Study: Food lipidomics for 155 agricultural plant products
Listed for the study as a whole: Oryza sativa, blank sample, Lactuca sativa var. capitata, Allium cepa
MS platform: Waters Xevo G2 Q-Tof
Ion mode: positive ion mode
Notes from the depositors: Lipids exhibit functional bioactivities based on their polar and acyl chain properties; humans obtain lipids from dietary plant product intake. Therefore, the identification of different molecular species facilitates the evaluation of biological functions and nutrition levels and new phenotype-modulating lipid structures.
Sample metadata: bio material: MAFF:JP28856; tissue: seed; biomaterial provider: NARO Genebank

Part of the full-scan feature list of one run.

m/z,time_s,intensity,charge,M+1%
115.078,86,7.7e2,-,-
237.147,86,6.2e2,-,-
119.090,86,8.0e2,-,-
297.242,86,6.3e2,-,-
199.097,86,9.9e2,-,-
171.103,86,9.8e2,-,-
234.129,86,6.0e2,-,-
121.124,86,6.0e2,-,-
318.189,86,8.9e2,-,-
290.198,86,7.2e2,-,-
155.071,86,5.8e2,-,-
129.105,87,6.7e2,-,-
316.181,87,5.7e2,-,-
221.115,87,5.5e2,-,-
257.137,87,8.2e2,-,-
167.109,87,8.0e2,-,-
253.141,88,1.4e3,-,-
255.160,88,1.4e3,-,-
241.144,88,1.0e3,-,-
246.171,88,1.0e3,-,-
278.215,88,9.1e2,-,-
139.048,88,8.5e2,-,-
185.120,88,8.5e2,-,-
190.957,88,1.5e3,-,-
247.227,88,6.7e2,-,-
267.122,88,6.0e2,-,-
179.142,88,5.6e2,-,-
244.154,88,1.1e3,-,-
215.133,88,6.0e2,-,-
197.160,88,5.7e2,-,-
311.293,88,1.2e3,-,-
255.197,88,1.1e3,-,-
187.097,88,7.3e2,-,-
215.128,88,6.9e2,-,-
179.106,88,5.9e2,-,-
229.110,88,5.6e2,-,-
195.103,89,9.2e2,-,-
213.150,89,9.1e2,-,-
271.152,89,8.5e2,-,-
127.074,89,8.2e2,-,-
195.138,89,7.8e2,-,-
137.097,89,7.7e2,-,-
225.149,89,6.9e2,-,-
237.152,89,5.9e2,-,-
228.129,89,5.6e2,-,-
195.127,89,1.0e3,-,-
267.158,89,9.5e2,-,-
251.124,89,6.9e2,-,-
253.216,89,6.7e2,-,-
121.103,89,6.1e2,-,-
241.216,89,5.9e2,-,-
197.119,89,8.2e2,-,-
262.164,89,7.3e2,-,-
229.107,89,6.5e2,-,-
215.163,89,6.3e2,-,-
269.246,90,2.1e3,-,-
171.100,90,9.6e2,-,-
185.078,90,8.3e2,-,-
209.118,90,9.6e2,-,-
239.130,90,9.3e2,-,-
193.121,90,9.0e2,-,-
237.144,90,7.8e2,-,-
257.141,90,6.1e2,-,-
156.077,90,9.1e2,-,-
253.181,90,7.6e2,-,-
243.160,90,7.2e2,-,-
296.229,90,7.2e2,-,-
185.117,90,1.2e3,-,-
201.112,90,8.8e2,-,-
225.151,90,7.5e2,-,-
297.240,90,6.0e2,-,-
155.107,91,1.6e3,-,-
151.096,91,1.0e3,-,-
288.185,91,8.6e2,-,-
255.197,91,7.7e2,-,-
181.123,91,7.0e2,-,-
271.152,91,6.6e2,-,-
290.157,91,5.6e2,-,-
228.196,91,1.8e3,-,-
260.150,91,1.2e3,-,-
319.232,91,7.9e2,-,-
223.136,91,6.7e2,-,-
241.214,91,6.6e2,-,-
272.150,91,6.1e2,-,-
311.181,91,5.7e2,-,-
170.129,92,1.7e3,-,-
139.051,92,1.1e3,-,-
270.247,92,8.4e2,-,-
311.296,92,1.5e3,-,-
169.121,92,5.6e2,-,-
157.087,92,1.2e3,-,-
215.127,92,8.1e2,-,-
269.137,92,7.3e2,-,-
269.247,92,1.8e3,-,-
193.142,92,9.5e2,-,-
171.102,92,8.8e2,-,-
127.076,92,6.1e2,-,-
255.229,92,6.0e2,-,-
141.089,93,6.5e2,-,-
262.163,93,6.6e2,-,-
